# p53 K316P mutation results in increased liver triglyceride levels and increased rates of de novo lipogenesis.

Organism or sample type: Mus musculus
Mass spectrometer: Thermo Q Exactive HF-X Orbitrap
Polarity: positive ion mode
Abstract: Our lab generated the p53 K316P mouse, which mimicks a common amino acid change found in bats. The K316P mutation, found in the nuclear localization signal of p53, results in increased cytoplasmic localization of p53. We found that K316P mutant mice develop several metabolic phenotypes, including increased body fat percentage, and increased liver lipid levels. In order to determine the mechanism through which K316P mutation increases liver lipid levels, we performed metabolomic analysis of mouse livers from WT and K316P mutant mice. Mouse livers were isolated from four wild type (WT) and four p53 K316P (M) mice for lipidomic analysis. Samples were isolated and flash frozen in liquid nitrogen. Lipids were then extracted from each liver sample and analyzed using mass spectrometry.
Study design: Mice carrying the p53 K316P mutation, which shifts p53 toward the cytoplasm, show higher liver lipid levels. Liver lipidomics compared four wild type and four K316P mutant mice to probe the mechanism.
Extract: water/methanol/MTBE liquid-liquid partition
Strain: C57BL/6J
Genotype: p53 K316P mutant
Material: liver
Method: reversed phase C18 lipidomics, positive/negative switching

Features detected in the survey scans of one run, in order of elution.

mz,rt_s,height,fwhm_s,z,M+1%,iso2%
537.5241,894,1.8e7,7,1,40,-
589.5559,894,1.6e7,8,1,42,-
985.8190,894,1.3e7,11,1,56,-
1737.5171,894,1.3e7,5,1,106,67
896.8787,894,1.0e7,8,1,67,-
910.8270,894,9.5e6,5,-,-,-
834.7928,894,9.2e6,5,1,78,-
853.7293,894,8.0e6,13,1,64,-
895.7157,894,7.7e6,12,1,50,-
839.7471,894,7.2e6,5,-,-,-
1126.9977,894,6.7e6,17,1,65,-
894.7547,894,6.6e6,85,-,-,-
1734.5213,894,6.0e6,7,-,-,-
822.7537,894,4.7e6,45,1,71,-
1011.8363,894,3.9e6,11,1,56,-
1001.7909,894,3.6e6,10,-,-,-
844.7416,894,3.6e6,17,1,64,-
537.4888,894,3.4e6,15,-,-,-
893.7012,894,2.9e6,33,-,-,-
914.8890,894,2.4e6,5,-,-,-
996.8964,894,2.1e6,7,-,-,-
1451.9952,894,2.0e6,11,-,-,-
365.1055,894,1.9e6,10,-,-,-
870.8641,895,2.6e7,5,1,70,-
886.8262,895,1.3e7,11,-,-,-
523.4729,895,5.6e6,155,1,39,-
901.7282,895,4.8e6,10,-,-,-
992.8615,895,3.7e6,12,1,80,-
550.6292,895,3.5e6,177,-,-,-
889.7632,895,3.2e6,10,-,-,-
941.7934,895,3.2e6,8,-,-,-
889.8791,895,2.8e6,5,-,-,-
760.5857,895,2.7e6,12,-,-,-
820.7392,895,2.4e6,13,-,-,-
1034.9038,895,2.3e6,8,-,-,-
827.7124,895,2.1e6,8,-,-,-
1869.5076,897,2.5e7,7,1,138,-
1868.5037,897,1.3e7,5,-,-,-
811.7534,897,5.6e6,8,1,56,-
1100.9792,897,3.7e6,21,1,70,-
1180.0332,897,2.4e6,17,-,-,-
974.8216,897,2.0e6,8,-,-,-
789.7694,898,2.4e7,7,1,56,18
495.4414,898,1.0e7,163,1,35,-
785.7350,898,1.0e7,8,1,61,-
806.7956,898,9.2e6,8,1,51,-
977.7906,898,5.6e6,16,1,80,-
257.2264,898,5.3e6,5,-,-,-
915.7795,898,5.2e6,11,-,-,-
639.5715,898,4.6e6,13,1,48,-
215.1795,898,4.5e6,5,-,-,-
1026.9420,898,4.4e6,13,1,56,-
356.3890,898,4.3e6,5,-,-,-
768.7082,898,2.5e6,150,-,-,-
282.2793,898,2.2e6,41,-,-,-
1092.7701,898,2.0e6,9,-,-,-
1293.2199,899,2.6e7,6,1,88,48
780.7812,899,1.5e7,8,1,57,-
912.8418,899,1.3e7,14,-,-,-
895.8118,899,1.0e7,11,1,67,-
1298.1707,899,8.2e6,5,1,95,42
243.2109,899,6.9e6,5,-,-,-
287.2732,899,5.9e6,5,-,-,-
273.2577,899,4.3e6,5,-,-,-
1848.6210,899,3.5e6,9,-,-,-
1040.9596,899,2.9e6,16,-,-,-
664.4569,899,2.3e6,21,-,-,-
887.8053,900,2.5e7,6,-,-,-
1000.9287,900,1.8e7,11,1,63,-
1809.5424,900,1.1e7,5,1,155,-
869.7955,900,9.5e6,8,1,60,-
613.5551,900,8.1e6,12,1,31,-
1817.6490,900,7.7e6,6,1,128,82
685.6132,900,7.4e6,8,-,-,-
218.6807,900,6.1e6,6,-,-,-
1808.5385,900,5.7e6,6,-,-,-
921.8274,900,4.9e6,11,1,46,-
340.3941,900,3.3e6,155,-,-,-
467.4101,900,1.8e6,25,-,-,-
951.7779,902,2.4e7,12,1,61,26
913.8226,902,2.4e7,9,-,-,-
1796.5917,902,1.7e7,8,1,128,85
1765.6201,902,1.6e7,5,1,126,-
1791.6357,902,1.5e7,6,1,125,72
1822.6022,902,1.2e7,8,1,123,70
1014.9432,902,1.2e7,14,1,91,28
683.5983,902,4.4e6,17,-,-,-
1843.6676,902,3.8e6,6,1,117,-
265.2528,902,2.0e6,5,-,-,-
922.7346,902,2.0e6,13,-,-,-
948.8943,903,2.4e7,8,1,60,21
899.7456,903,2.3e7,8,1,58,22
962.9103,903,2.1e7,7,1,64,15
1770.5711,903,2.0e7,7,1,125,77
1744.5583,903,1.0e7,5,1,116,-
1740.6163,903,8.0e6,5,-,-,-
987.8357,903,6.9e6,22,-,-,-
938.8596,903,6.3e6,19,-,-,-
1850.6301,903,3.1e6,6,-,-,-
388.3939,903,2.0e6,26,-,-,-
1943.5273,904,1.8e7,4,1,139,-
939.8410,904,1.1e7,13,-,-,-
1942.5264,904,7.9e6,7,-,-,-
1153.0100,904,5.8e6,16,1,96,-
873.7308,904,4.4e6,9,-,-,-
936.8933,904,3.1e6,7,1,94,-
1012.8406,904,2.8e6,5,-,-,-
630.6184,904,2.1e6,9,-,-,-
652.5386,904,2.0e6,16,-,-,-
337.2738,904,1.5e6,21,-,-,-
1006.8804,906,2.6e7,8,1,73,-
917.7916,906,4.7e6,12,1,73,-
1202.8559,906,2.6e6,170,-,-,-
684.6028,906,2.1e6,13,-,-,-
827.7119,906,1.6e6,12,-,-,-
209.1074,906,1.2e6,9,-,-,-
383.3675,907,1.4e7,6,1,33,-
243.2878,907,7.0e6,182,-,-,-
687.6028,907,4.7e6,5,-,-,-
1882.5556,907,4.2e6,5,1,154,-
986.8274,907,2.8e6,6,-,-,-
834.7936,907,2.6e6,5,-,-,-
745.6320,907,2.1e6,61,-,-,-
923.7436,907,2.0e6,19,-,-,-
1449.9816,907,1.9e6,36,1,74,88
894.7032,907,1.8e6,25,-,-,-
921.7291,907,1.6e6,29,-,-,-
944.7733,907,1.4e6,43,-,-,-
974.8194,907,1.2e6,11,-,-,-
712.6432,907,1.1e6,11,-,-,-
645.5825,908,1.3e7,10,1,51,-
740.6769,908,7.8e6,162,1,55,-
1034.9100,908,7.8e6,14,1,66,-
949.8139,908,6.4e6,12,-,-,-
1032.8977,908,5.7e6,13,1,94,-
1326.1278,908,2.7e6,5,1,97,-
896.7191,908,2.6e6,28,-,-,-
975.8319,908,2.1e6,9,-,-,-
1003.8065,908,1.9e6,11,1,77,-
811.6056,908,1.7e6,103,-,-,-
964.7162,908,1.1e6,30,-,-,-
970.8801,910,1.5e7,13,1,68,-
923.7957,910,1.4e7,14,-,-,-
643.6028,910,5.6e6,6,1,43,-
1133.9668,910,3.2e6,9,1,67,-
939.7783,910,2.7e6,8,1,71,-
901.7284,910,2.5e6,15,-,-,-
831.7431,910,2.2e6,6,1,61,-
919.7171,910,1.9e6,25,-,-,-
752.7495,910,1.9e6,12,-,-,-
671.5988,910,1.8e6,11,-,-,-
836.8076,911,2.6e7,6,1,56,15
1008.8952,911,2.3e7,17,1,69,-
888.8405,911,2.3e7,6,1,64,14
841.7627,911,1.9e7,6,1,55,17
1129.0116,911,1.4e7,10,1,72,30
1102.9952,911,8.1e6,8,1,78,34
819.7798,911,6.8e6,6,1,57,-
845.7966,911,6.3e6,8,1,64,-
647.5979,911,5.8e6,11,1,49,-
871.8123,911,5.4e6,8,-,-,-
829.7278,911,4.0e6,9,1,48,-
991.8789,911,2.1e6,8,-,-,-
997.9000,911,1.9e6,20,-,-,-
1014.8537,911,1.5e6,9,-,-,-
784.5842,911,1.3e6,121,-,-,-
867.7783,912,1.7e7,9,1,57,-
593.5514,912,1.5e7,8,1,42,-
893.7932,912,8.7e6,8,1,53,-
561.5248,912,7.6e6,8,1,47,-
681.5825,912,3.2e6,14,1,46,-
1051.0175,912,2.3e6,8,1,83,-
1086.7962,912,2.1e6,152,-,-,-
990.8893,912,1.9e6,5,-,-,-
788.6121,912,1.6e6,138,-,-,-
1060.9292,912,1.4e6,20,-,-,-
1076.9794,912,1.1e6,6,-,-,-
588.5440,912,1.1e6,9,-,-,-
866.8177,914,1.4e7,8,1,57,13
617.5872,914,1.2e7,8,1,48,-
1155.0272,914,9.2e6,13,1,74,-
898.8931,914,6.3e6,6,-,-,-
810.7920,914,4.7e6,5,1,59,-
815.7470,914,4.1e6,5,-,-,-
988.8392,914,4.0e6,18,-,-,-
1203.8569,914,1.9e6,142,-,-,-
969.8219,914,1.7e6,5,-,-,-
709.6139,914,1.6e6,11,-,-,-
1159.9818,914,1.6e6,15,1,100,-
931.7717,914,1.3e6,23,-,-,-
769.7114,914,1.2e6,135,-,-,-
473.3456,914,9.2e5,14,-,-,-
371.3273,914,9.1e5,141,-,-,-
815.7017,914,8.4e5,53,-,-,-
913.8451,915,5.2e6,5,-,-,-
964.8733,915,4.8e6,5,-,-,-
965.8634,915,4.7e6,13,-,-,-
1181.0431,915,3.7e6,17,1,76,-
1956.5802,915,2.5e6,4,1,146,-
922.7344,915,9.7e5,10,-,-,-
